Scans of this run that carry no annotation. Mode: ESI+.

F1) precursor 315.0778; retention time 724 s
Peak m/z|relative abundance
93.072|147
95.084|99
107.088|69
109.068|58
124.116|54
135.040|58
159.108|55
168.004|62
187.111|59
207.102|87
254.059|74
261.166|62
300.062|999
300.153|91
301.065|165
315.079|466

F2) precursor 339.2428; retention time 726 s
Peak m/z|relative abundance
67.053|164
71.047|117
79.054|124
81.069|251
93.070|422
95.085|416
107.085|256
109.100|313
121.099|194
123.113|125
133.100|216
135.117|356
147.118|140
149.132|999
150.135|135
159.117|346
177.128|244
195.136|483

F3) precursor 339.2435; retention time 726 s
Peak m/z|relative abundance
67.054|196
81.071|415
83.046|213
93.069|375
95.086|999
105.070|212
107.086|370
109.101|423
121.099|230
123.114|259
131.085|237
133.100|342
135.117|706
149.132|952
150.137|190
159.116|562
177.124|483
195.137|543

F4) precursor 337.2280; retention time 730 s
Peak m/z|relative abundance
67.053|153
81.069|253
93.069|312
95.086|430
97.064|131
105.070|150
107.084|252
109.100|124
121.101|194
133.102|106
135.116|430
137.095|109
147.115|160
149.132|999
159.115|356
177.127|496
195.137|481
289.219|115

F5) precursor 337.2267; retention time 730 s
Peak m/z|relative abundance
67.054|124
79.053|106
81.069|355
93.069|314
95.084|554
107.084|268
109.101|135
119.083|98
121.100|206
133.100|156
135.117|476
137.096|130
149.131|999
159.116|248
161.131|109
177.127|404
195.137|433
301.216|96

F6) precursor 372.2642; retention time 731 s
Peak m/z|relative abundance
81.071|155
93.071|104
95.085|332
133.099|93
135.115|315
149.132|672
150.135|174
159.116|207
177.126|342
178.126|84
195.137|969
196.138|129
213.148|999
214.152|168
291.236|102
301.213|156
319.230|116
337.236|147

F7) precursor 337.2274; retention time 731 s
Peak m/z|relative abundance
67.055|197
69.068|119
81.071|312
93.070|352
95.085|704
107.084|287
109.098|154
121.102|166
123.115|114
133.101|192
135.117|583
137.097|143
147.121|104
149.132|999
150.135|166
159.117|318
177.128|452
195.138|478

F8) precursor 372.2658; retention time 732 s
Peak m/z|relative abundance
81.069|117
95.086|285
107.086|111
121.100|165
135.115|258
149.132|411
159.116|124
177.126|304
195.138|836
196.142|100
213.145|999
214.150|157
273.216|104
291.228|184
301.215|206
319.228|104
337.235|245
338.234|91

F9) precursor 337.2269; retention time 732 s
Peak m/z|relative abundance
67.055|240
69.069|120
79.053|116
81.069|331
93.070|445
95.085|707
97.063|111
107.085|301
109.100|160
121.102|151
133.100|241
135.116|611
147.116|154
149.131|999
150.136|249
159.116|344
177.127|569
195.138|484

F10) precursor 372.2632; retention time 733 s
Peak m/z|relative abundance
81.069|120
93.069|108
95.085|233
107.083|153
109.099|166
121.099|120
135.114|224
149.132|440
159.112|100
177.129|210
195.139|999
213.149|651
214.146|173
273.222|102
291.228|356
301.220|288
319.222|122
337.232|137

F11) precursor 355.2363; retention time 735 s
Peak m/z|relative abundance
69.069|260
81.069|440
83.084|336
93.068|423
95.084|999
107.086|334
109.099|342
119.084|346
121.101|555
133.100|338
135.117|501
147.114|282
149.131|521
151.110|257
195.136|318
273.220|273
291.230|624
301.210|330

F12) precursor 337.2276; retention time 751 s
Peak m/z|relative abundance
81.069|405
83.085|187
93.071|515
95.086|790
105.073|141
107.084|402
109.098|230
119.083|191
121.100|227
133.100|293
135.116|655
137.097|210
145.102|142
149.133|999
159.116|586
177.126|609
195.139|291
213.150|146

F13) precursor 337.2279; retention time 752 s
Peak m/z|relative abundance
67.053|158
79.053|167
81.069|388
93.068|389
95.085|648
105.069|134
107.085|311
109.100|162
111.081|149
121.100|181
133.101|175
135.116|658
137.095|206
147.117|158
149.132|999
159.117|326
177.128|396
195.136|495

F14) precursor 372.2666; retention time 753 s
Peak m/z|relative abundance
81.067|91
93.069|116
95.085|342
107.084|109
135.116|224
149.132|585
159.118|122
177.128|375
195.138|920
196.138|151
213.150|999
214.158|147
283.202|134
297.203|102
301.213|190
319.224|160
337.232|198
338.235|119

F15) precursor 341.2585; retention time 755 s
Peak m/z|relative abundance
69.070|249
81.069|682
83.085|295
93.071|305
95.084|999
97.100|215
99.080|170
107.086|320
109.102|487
119.085|170
121.101|414
123.117|329
133.098|152
135.115|360
147.115|155
149.131|214
163.147|360
277.256|220

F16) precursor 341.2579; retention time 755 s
Peak m/z|relative abundance
67.054|160
69.069|292
81.070|438
83.086|291
93.069|226
95.084|999
99.080|132
105.067|123
107.085|309
109.100|551
121.101|401
123.115|243
133.099|185
135.118|299
149.131|261
161.133|155
163.149|145
277.250|198

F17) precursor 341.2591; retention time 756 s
Peak m/z|relative abundance
67.054|327
69.070|424
81.069|678
83.085|243
93.071|281
95.085|999
99.078|189
105.067|217
107.085|398
109.101|471
121.099|593
123.116|297
133.100|176
135.117|370
147.118|215
149.135|331
163.147|234
277.251|214

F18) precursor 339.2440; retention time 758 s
Peak m/z|relative abundance
67.053|215
69.069|293
81.070|583
83.084|192
93.069|277
95.085|999
99.080|190
107.085|431
109.101|459
121.099|507
123.113|321
133.098|263
135.116|390
149.133|492
159.117|223
161.131|177
165.122|164
177.158|161

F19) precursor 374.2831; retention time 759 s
Peak m/z|relative abundance
71.047|130
81.070|86
95.086|391
99.078|78
113.093|100
135.118|114
147.118|112
149.131|126
195.139|132
213.147|132
217.156|95
235.168|205
303.228|258
304.234|107
321.246|113
339.250|999
340.251|175
340.290|194

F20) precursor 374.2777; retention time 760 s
Peak m/z|relative abundance
71.049|106
81.068|169
95.085|382
109.100|179
113.097|142
119.086|105
123.115|83
135.121|93
149.132|148
195.139|199
213.141|128
235.168|307
285.214|128
303.232|421
304.231|110
321.244|118
339.251|999
340.255|232

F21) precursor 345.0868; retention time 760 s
Peak m/z|relative abundance
133.102|41
240.130|32
287.055|34
315.052|188
316.053|75
330.071|999
331.078|212
332.087|43

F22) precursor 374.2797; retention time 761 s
Peak m/z|relative abundance
71.048|85
93.068|91
95.084|322
109.102|95
113.096|83
135.116|108
149.133|137
159.117|88
177.123|91
195.136|168
213.144|121
235.167|451
285.221|77
291.233|99
303.232|270
321.237|128
339.255|999
340.255|255

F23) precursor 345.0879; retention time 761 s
Peak m/z|relative abundance
287.055|34
315.053|209
316.053|64
330.071|999
331.078|212
332.081|52

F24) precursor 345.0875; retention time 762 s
Peak m/z|relative abundance
287.050|35
315.048|256
316.049|48
330.072|999
331.076|202

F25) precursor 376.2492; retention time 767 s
Peak m/z|relative abundance
107.083|237
119.087|219
137.133|208
138.106|190
195.136|401
209.130|379
213.154|186
235.169|295
275.173|226
275.224|182
292.202|999
293.191|328
293.265|197
302.182|890
303.265|237
339.254|518
358.251|230

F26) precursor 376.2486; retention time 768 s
Peak m/z|relative abundance
119.082|118
135.120|175
147.112|137
209.124|638
210.124|149
211.124|130
219.125|120
275.172|118
285.262|156
287.233|130
292.199|628
293.185|999
293.288|125
302.184|739
303.186|217
303.231|380
321.252|184
358.251|491

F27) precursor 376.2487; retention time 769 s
Peak m/z|relative abundance
95.082|170
109.106|72
125.074|100
137.133|75
209.129|391
210.145|72
218.127|94
219.128|79
275.170|344
292.201|673
293.187|692
293.277|70
294.202|151
302.188|999
303.182|166
320.193|65
339.247|91
358.250|182

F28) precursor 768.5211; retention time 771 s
Peak m/z|relative abundance
376.259|999
377.257|246
378.274|54
393.286|712
394.283|198
394.401|33
395.295|38
458.816|34

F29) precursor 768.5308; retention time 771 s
Peak m/z|relative abundance
333.218|30
376.257|999
377.257|210
378.406|36
393.284|601
394.285|194
395.314|47
409.244|33
414.306|30

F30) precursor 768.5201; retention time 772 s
Peak m/z|relative abundance
46.922|38
293.200|36
376.258|999
377.250|232
378.255|88
393.283|818
393.386|71
394.286|175
394.406|35
395.290|39
448.781|39
667.978|36

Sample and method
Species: Eremophila metallicorum
Acquired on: micrOTOF-Q II
Study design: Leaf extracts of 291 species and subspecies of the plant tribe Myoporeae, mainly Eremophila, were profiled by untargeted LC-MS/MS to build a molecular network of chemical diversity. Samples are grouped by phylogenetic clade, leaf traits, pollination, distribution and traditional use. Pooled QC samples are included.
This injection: phylogenetic clade: h12; setting: eremean; material: leaf extract
Title: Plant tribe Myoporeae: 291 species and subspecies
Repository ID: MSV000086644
